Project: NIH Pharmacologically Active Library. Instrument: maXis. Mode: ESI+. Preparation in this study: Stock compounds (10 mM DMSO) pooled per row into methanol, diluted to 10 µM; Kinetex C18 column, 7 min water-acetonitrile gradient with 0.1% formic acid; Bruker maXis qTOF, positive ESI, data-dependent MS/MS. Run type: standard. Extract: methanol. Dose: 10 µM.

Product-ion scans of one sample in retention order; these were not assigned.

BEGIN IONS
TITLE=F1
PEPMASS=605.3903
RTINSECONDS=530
98.9871 32
104.9998 30
109.1014 34
122.0609 32
319.1799 29
331.3368 30
350.1789 30
377.7285 28
534.3336 37
537.3892 75
538.3956 46
569.3813 29
598.3495 32
603.4184 100
END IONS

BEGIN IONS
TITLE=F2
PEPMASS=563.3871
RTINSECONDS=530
97.0984 31
127.1191 41
163.1416 30
177.1631 27
183.8613 33
186.0972 29
197.1188 29
205.1944 28
215.1307 30
282.3140 32
341.2899 32
561.3874 100
561.4046 36
561.4862 30
END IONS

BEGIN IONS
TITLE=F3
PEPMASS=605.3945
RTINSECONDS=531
168.9115 25
169.1030 27
234.9905 25
287.1501 27
309.3680 25
369.1862 30
529.0376 26
537.3912 95
538.3873 36
558.4072 27
560.5634 25
602.9053 29
603.4041 100
605.3854 33
END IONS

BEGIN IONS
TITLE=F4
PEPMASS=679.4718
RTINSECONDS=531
109.9012 14
122.1049 14
364.1897 16
391.1875 11
423.4399 12
495.2636 16
496.2622 15
496.2783 13
537.3928 13
611.5518 14
676.4538 19
677.4433 32
677.7744 13
679.4626 100
END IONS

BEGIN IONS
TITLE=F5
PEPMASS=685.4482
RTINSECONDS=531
124.9317 21
133.0961 29
151.1505 34
271.3240 23
324.2383 25
341.3524 24
346.3458 29
401.2341 22
418.3930 23
537.4040 22
538.4453 23
683.3911 23
683.4391 27
685.4380 100
END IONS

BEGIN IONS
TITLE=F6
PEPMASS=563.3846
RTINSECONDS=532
95.0849 36
114.0435 31
150.1489 32
161.1319 38
217.0762 36
383.1865 40
389.2451 33
467.3194 35
474.3804 38
481.2368 32
516.3289 36
520.0076 37
561.3856 100
561.8785 35
END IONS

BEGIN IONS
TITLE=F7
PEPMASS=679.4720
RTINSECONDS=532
122.0586 16
168.0615 15
245.0979 16
343.0598 17
424.1445 14
512.2802 15
518.9643 15
531.3334 14
603.8682 15
608.3859 14
676.4604 21
677.4614 53
677.9464 20
679.4634 100
END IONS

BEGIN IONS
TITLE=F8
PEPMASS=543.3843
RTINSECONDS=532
100.9223 35
164.9336 30
182.9610 27
194.9229 35
218.9772 37
218.9884 31
225.0002 35
234.9666 37
247.1336 30
318.1814 27
500.3900 28
509.1571 47
540.3959 100
543.3854 38
END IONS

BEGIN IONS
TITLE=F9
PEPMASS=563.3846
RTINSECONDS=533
178.1209 39
218.7836 56
291.9049 38
350.2908 44
461.2688 39
478.3165 41
499.7852 41
509.1862 46
540.6509 50
560.4318 47
561.4032 100
561.5019 42
561.5915 44
561.8415 53
END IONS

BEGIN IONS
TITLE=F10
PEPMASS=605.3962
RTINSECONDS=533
175.1267 25
255.3008 21
256.1378 19
313.2063 19
365.2885 21
439.1129 22
439.5050 25
537.3992 100
538.3948 72
539.3988 36
540.3732 19
576.8862 21
602.3683 25
603.4191 40
END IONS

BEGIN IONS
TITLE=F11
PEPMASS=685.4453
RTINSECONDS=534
145.1048 61
171.1029 68
172.0743 61
230.1193 68
248.1330 77
275.0909 73
311.2930 68
538.3810 97
600.8647 92
621.4108 100
660.0830 67
682.4808 68
683.3938 71
683.4520 62
END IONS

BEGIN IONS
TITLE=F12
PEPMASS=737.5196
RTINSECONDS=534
131.1654 54
142.9432 51
158.9651 97
195.0955 42
222.1212 54
265.2478 40
289.2214 58
489.2561 44
515.2943 45
574.0311 41
622.2893 43
629.1447 42
733.5490 62
735.4775 100
END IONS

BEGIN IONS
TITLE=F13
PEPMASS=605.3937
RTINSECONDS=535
259.2110 12
314.2000 14
336.2420 14
371.3269 14
445.3571 13
451.7558 12
459.2104 12
523.2852 14
537.3943 100
537.9788 15
538.3969 44
545.3675 13
571.0875 21
603.4122 26
END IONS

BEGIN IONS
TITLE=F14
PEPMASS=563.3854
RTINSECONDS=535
114.0903 100
125.0340 72
144.0637 78
157.0726 72
163.1441 68
183.0499 72
206.1963 70
220.1721 77
282.2571 73
310.3629 80
344.8251 77
547.8425 90
561.0063 88
561.3852 73
END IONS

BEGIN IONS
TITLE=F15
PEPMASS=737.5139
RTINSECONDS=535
115.0767 35
117.0924 32
147.0990 47
157.0851 36
158.9641 53
223.1260 34
437.5041 33
438.2913 39
537.4019 33
689.4254 36
734.5595 44
735.1811 37
735.4846 100
735.8248 35
END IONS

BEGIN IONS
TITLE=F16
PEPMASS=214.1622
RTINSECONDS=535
52.0797 58
117.0687 41
140.0477 55
145.0807 48
146.0917 48
154.8976 49
155.0562 46
171.1050 75
172.1160 100
183.0940 55
184.0978 65
187.0242 48
196.1057 42
197.1216 77
END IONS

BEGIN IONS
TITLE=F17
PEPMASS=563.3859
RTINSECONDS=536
110.1055 44
122.1046 40
124.0477 50
158.9679 74
206.0445 39
265.1887 40
291.9858 41
328.9350 47
357.2941 39
427.3470 44
560.4235 42
561.3621 100
561.3943 98
561.8683 47
END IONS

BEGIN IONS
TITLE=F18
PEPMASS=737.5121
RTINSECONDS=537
158.9650 18
210.1386 17
222.1578 19
265.9682 17
304.9723 17
429.2706 16
697.8635 17
700.4369 19
734.4353 18
734.5166 22
735.4739 35
735.4944 33
735.9501 19
737.5064 100
END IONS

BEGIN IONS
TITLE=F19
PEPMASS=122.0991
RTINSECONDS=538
92.0499 26
106.0072 19
106.0646 42
106.1035 6
107.0729 100
108.0766 19
111.0116 13
120.0819 11
END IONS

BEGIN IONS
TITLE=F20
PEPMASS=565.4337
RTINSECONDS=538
130.0050 11
156.1109 11
158.9655 22
213.8011 11
214.0660 13
226.9487 35
282.2766 16
337.2237 13
435.3328 13
505.4192 12
522.3694 13
562.3793 19
562.4083 12
563.3708 100
END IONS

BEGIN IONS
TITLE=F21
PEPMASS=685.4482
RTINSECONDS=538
129.9846 19
147.0794 23
169.1000 25
213.0074 35
231.1947 21
243.0235 19
285.0017 19
323.1418 25
654.7484 18
682.0751 23
682.8759 19
683.4269 40
683.4949 18
685.4393 100
END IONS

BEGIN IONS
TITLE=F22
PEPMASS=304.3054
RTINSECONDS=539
91.0553 59
92.0649 26
117.0686 20
181.0865 28
194.8143 25
196.1165 24
212.1833 29
212.2361 100
213.2390 27
215.1303 21
246.1269 22
259.1369 24
275.1498 21
302.1912 27
END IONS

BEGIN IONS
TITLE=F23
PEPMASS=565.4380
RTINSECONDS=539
139.0717 11
158.9629 22
186.0969 12
209.8242 11
214.7889 16
226.9545 47
309.0699 11
369.2085 11
478.2413 13
526.0608 11
562.8682 12
563.0532 12
563.3685 100
563.7429 17
END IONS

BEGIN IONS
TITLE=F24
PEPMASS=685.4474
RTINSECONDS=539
166.9202 48
210.8923 58
242.9368 52
243.9460 53
376.8155 51
384.1411 51
397.2566 49
527.6460 52
626.3905 53
626.9834 53
667.9230 75
682.1275 55
683.4154 54
683.5109 100
END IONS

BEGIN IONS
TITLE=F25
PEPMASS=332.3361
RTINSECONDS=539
91.0544 49
118.9799 29
136.0349 29
138.1275 31
171.1122 30
172.0817 29
185.0855 27
196.1054 25
240.1992 24
240.2638 100
274.1766 23
301.1714 29
315.1533 30
316.1960 33
END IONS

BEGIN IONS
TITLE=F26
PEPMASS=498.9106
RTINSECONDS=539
158.9630 100
213.0162 39
226.9469 74
231.0224 39
251.8172 43
266.1555 41
292.1491 39
357.1737 40
360.1741 53
479.3867 40
496.3062 40
496.6787 43
496.8235 47
497.2910 46
END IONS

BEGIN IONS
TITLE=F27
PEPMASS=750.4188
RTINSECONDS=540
149.9244 14
355.1755 16
407.3240 15
547.3573 15
637.2834 18
669.9305 16
670.1984 15
693.3458 38
694.3575 16
695.3380 26
709.3818 100
710.3757 76
711.3747 67
712.3817 47
END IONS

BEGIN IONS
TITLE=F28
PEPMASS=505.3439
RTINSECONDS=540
184.8896 100
235.1335 49
281.2010 65
294.0709 72
319.1296 50
331.1624 63
389.3114 50
405.1939 54
429.2831 50
489.2725 50
503.2490 81
503.3052 60
503.5240 51
503.8322 68
END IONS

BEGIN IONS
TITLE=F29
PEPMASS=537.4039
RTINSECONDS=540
92.0548 52
129.9849 48
155.1182 57
170.9456 52
172.1186 56
184.8882 50
193.0795 49
200.1454 52
215.0986 49
226.9539 100
282.0532 51
283.2177 64
535.3242 60
535.8465 65
END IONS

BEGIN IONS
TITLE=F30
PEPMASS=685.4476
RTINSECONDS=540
226.9490 69
243.9464 72
304.9672 72
371.8833 75
372.2556 75
393.2332 73
551.3187 66
555.3778 66
592.3763 81
662.0578 81
668.9430 82
683.4152 90
683.4503 87
683.6422 100
END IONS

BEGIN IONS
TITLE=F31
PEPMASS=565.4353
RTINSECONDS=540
156.9430 16
158.9657 19
226.9522 59
253.8779 16
321.8630 17
352.1145 16
369.2091 19
405.2226 23
499.3756 17
532.8394 26
562.8605 15
563.2289 16
563.3757 100
563.4651 16
END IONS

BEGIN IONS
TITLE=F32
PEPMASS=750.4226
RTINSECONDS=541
158.9666 9
207.1634 9
317.0379 11
473.9862 9
512.6724 8
521.2217 9
640.4368 9
693.3514 21
695.3500 23
709.3757 100
710.3821 44
711.3837 33
712.3804 29
731.8338 9
END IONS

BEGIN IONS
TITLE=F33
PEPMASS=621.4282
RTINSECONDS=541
148.9539 39
158.9640 60
159.1197 35
162.9358 35
240.9634 81
242.9613 100
428.1958 42
537.3051 35
579.3329 47
580.3232 51
592.0421 40
616.8740 43
619.3934 71
619.4424 86
END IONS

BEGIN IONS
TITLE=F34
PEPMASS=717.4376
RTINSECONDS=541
151.1163 21
158.0945 21
164.0989 20
226.9503 30
243.9448 22
245.2382 20
257.9245 22
320.8747 23
362.9298 20
497.2691 100
498.2861 25
516.2839 20
535.4659 21
715.4539 21
END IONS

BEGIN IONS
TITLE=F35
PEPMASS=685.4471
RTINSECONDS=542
158.9541 62
164.0887 84
226.9458 100
238.1743 60
265.0338 60
327.0686 89
384.1439 88
552.0341 66
563.3802 89
567.2464 58
646.5308 69
672.2417 86
674.0697 74
682.4686 73
END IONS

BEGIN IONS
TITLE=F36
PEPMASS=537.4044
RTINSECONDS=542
61.0681 84
101.0584 75
127.1438 74
217.1174 69
225.1078 71
252.8927 77
281.0479 71
327.1730 79
336.7861 69
408.7812 77
420.2842 100
426.1967 72
495.3450 75
535.4016 77
END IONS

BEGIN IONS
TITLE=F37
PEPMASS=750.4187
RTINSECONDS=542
158.9683 16
216.9164 10
471.1648 11
538.0806 9
554.8693 10
670.9677 10
693.3455 35
695.3350 20
695.3520 12
696.3831 9
709.3790 100
710.3813 57
711.3752 49
712.3849 32
END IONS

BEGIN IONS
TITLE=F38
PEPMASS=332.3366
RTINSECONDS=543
90.8936 23
91.0554 24
177.0361 24
185.1130 26
212.0968 23
218.1539 20
238.9305 23
240.2652 100
242.1500 28
248.2050 22
272.1509 28
299.1513 22
316.2037 21
330.3080 23
END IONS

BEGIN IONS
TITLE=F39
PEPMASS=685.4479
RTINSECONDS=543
226.9513 100
226.9928 46
282.1199 42
287.1533 40
428.0062 40
440.2068 67
441.2185 42
553.3450 66
556.6071 40
573.8206 49
662.4313 61
672.8554 41
682.4402 49
683.4164 77
END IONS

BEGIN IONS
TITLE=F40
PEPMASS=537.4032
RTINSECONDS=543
93.0600 65
107.0818 64
129.9904 100
158.9670 84
184.8827 60
197.9831 57
281.0579 58
297.2093 57
319.8236 65
373.1700 60
379.1996 61
418.0757 62
430.5092 71
535.3176 57
END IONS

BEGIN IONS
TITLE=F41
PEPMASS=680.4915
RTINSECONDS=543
327.0799 18
383.1383 33
439.2056 49
440.2001 21
440.2270 8
495.2651 100
496.2650 36
551.3264 43
552.3259 16
607.3901 46
608.3930 18
663.4459 11
664.4526 10
677.4319 11
END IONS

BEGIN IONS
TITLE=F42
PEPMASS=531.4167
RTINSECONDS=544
105.0014 100
106.0012 21
106.0668 23
106.9974 22
118.8390 25
151.1504 20
183.1764 23
244.1609 23
252.8608 21
291.2011 24
363.7908 21
390.2628 21
406.8025 22
529.3813 36
END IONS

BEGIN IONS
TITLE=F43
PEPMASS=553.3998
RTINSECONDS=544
263.1962 5
312.1722 10
313.1800 100
314.1827 19
315.1709 10
550.6324 7
551.3508 5
553.3951 11
END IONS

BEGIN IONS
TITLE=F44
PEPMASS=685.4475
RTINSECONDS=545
328.0791 60
383.1412 49
439.1951 56
440.2147 62
441.2082 51
496.2656 51
497.2785 79
552.3319 80
553.3288 68
610.3999 60
621.3968 49
683.4332 94
683.5249 100
683.7115 60
END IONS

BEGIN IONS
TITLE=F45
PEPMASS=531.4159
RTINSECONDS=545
92.8910 19
105.0010 100
105.0301 21
106.9967 16
129.9870 17
140.1479 20
177.0269 26
226.9440 16
335.2716 17
345.2119 18
364.2994 18
488.3135 24
496.8298 17
529.4463 39
END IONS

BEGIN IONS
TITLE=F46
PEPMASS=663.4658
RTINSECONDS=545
226.9536 33
327.0742 67
328.0764 22
383.1437 68
384.1374 30
439.2010 99
440.2043 76
495.2640 100
496.2612 32
551.3292 52
552.3286 44
607.3943 33
661.4547 24
663.4580 30
END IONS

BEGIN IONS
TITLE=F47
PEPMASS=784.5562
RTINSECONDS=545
77.0026 9
107.0729 21
122.0968 100
123.0957 17
124.0895 17
131.0648 9
306.8941 9
438.7993 9
439.1954 26
496.2665 16
554.8754 11
608.4084 14
685.4557 9
780.5143 9
END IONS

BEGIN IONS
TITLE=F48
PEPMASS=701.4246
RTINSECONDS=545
117.0923 32
129.9848 37
157.0675 31
170.0955 31
226.9512 95
311.2942 36
364.7136 30
430.9344 32
437.8784 32
526.3304 30
698.4718 37
698.9669 64
699.0527 37
701.4196 100
END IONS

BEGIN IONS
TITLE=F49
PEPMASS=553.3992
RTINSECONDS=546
263.1972 13
313.1801 100
314.1823 20
315.1825 7
550.6318 5
END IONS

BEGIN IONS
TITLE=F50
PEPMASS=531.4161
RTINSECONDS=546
97.1013 17
105.0010 100
106.0021 15
106.9962 19
113.1166 20
123.0128 18
123.1186 17
129.9872 17
157.9944 19
159.0117 16
172.0794 17
223.9952 18
305.1083 18
471.1997 17
END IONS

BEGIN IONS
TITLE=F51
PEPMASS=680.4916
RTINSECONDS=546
327.0752 13
363.1680 9
383.1408 42
439.2009 85
440.2023 22
495.2639 100
496.2696 24
551.3253 60
552.3287 28
553.3312 14
607.3881 65
608.3947 26
663.4546 13
664.4648 16
END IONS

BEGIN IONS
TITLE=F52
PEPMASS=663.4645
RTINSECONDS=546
213.9296 10
251.0427 13
327.0765 11
328.0939 13
383.1409 44
439.2035 37
495.2642 100
496.2628 27
497.2473 10
551.3253 44
553.3679 11
607.3831 14
608.3923 13
661.4568 13
END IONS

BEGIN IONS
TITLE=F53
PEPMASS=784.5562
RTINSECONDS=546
107.0759 12
114.9764 6
122.0964 100
123.0975 12
124.0877 13
124.1102 6
158.9650 7
234.8531 6
262.9059 6
551.3378 8
552.3168 6
556.4288 6
564.8500 6
685.4767 6
END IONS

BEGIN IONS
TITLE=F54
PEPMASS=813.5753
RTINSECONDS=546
106.9562 29
150.1273 100
157.1001 32
197.9803 32
216.1302 27
226.9513 48
233.1908 33
274.9388 29
285.1737 28
302.1951 39
313.1756 28
532.0127 32
686.4758 29
759.4189 36
END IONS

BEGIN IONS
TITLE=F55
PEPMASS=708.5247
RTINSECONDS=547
144.0732 24
226.9509 26
250.8552 25
383.1382 74
439.2034 81
440.2031 29
483.9258 33
495.2628 100
496.2643 27
497.2666 23
551.3258 100
607.3901 37
608.3828 60
663.4448 41
END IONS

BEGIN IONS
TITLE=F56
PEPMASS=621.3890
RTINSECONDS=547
158.9640 18
172.1290 16
240.9599 26
286.9241 16
313.1830 100
314.1860 27
494.7828 20
553.3841 19
554.3978 29
572.9534 20
577.2729 20
578.3446 16
618.3138 16
619.3818 25
END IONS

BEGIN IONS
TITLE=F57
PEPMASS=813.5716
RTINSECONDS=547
136.0815 48
146.0532 52
148.1145 75
149.1068 43
150.1276 100
151.1289 56
176.1314 43
210.2629 47
313.2093 46
337.8422 44
341.2272 43
380.7941 43
550.4540 51
767.8554 45
END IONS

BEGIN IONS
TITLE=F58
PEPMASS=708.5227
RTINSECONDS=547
327.0805 26
383.1459 49
439.1993 100
489.3082 20
495.2620 93
496.2676 35
551.3329 35
552.3387 32
553.3624 28
607.3892 56
608.3915 30
609.3630 23
609.4246 28
664.4356 24
END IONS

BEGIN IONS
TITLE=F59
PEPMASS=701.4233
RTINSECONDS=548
158.9646 45
174.1323 33
191.1291 34
226.9530 73
243.2287 29
299.0925 36
316.0406 33
369.1782 30
408.2690 29
447.2615 29
524.8340 33
603.4816 30
699.5162 30
701.4225 100
END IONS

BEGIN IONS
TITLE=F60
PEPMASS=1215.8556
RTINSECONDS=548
130.9054 9
226.9443 11
261.2947 7
263.1970 14
268.0260 7
282.3506 9
313.1798 52
314.1833 17
553.3895 100
554.3872 40
555.3927 20
556.3898 10
608.7687 7
685.4430 11
END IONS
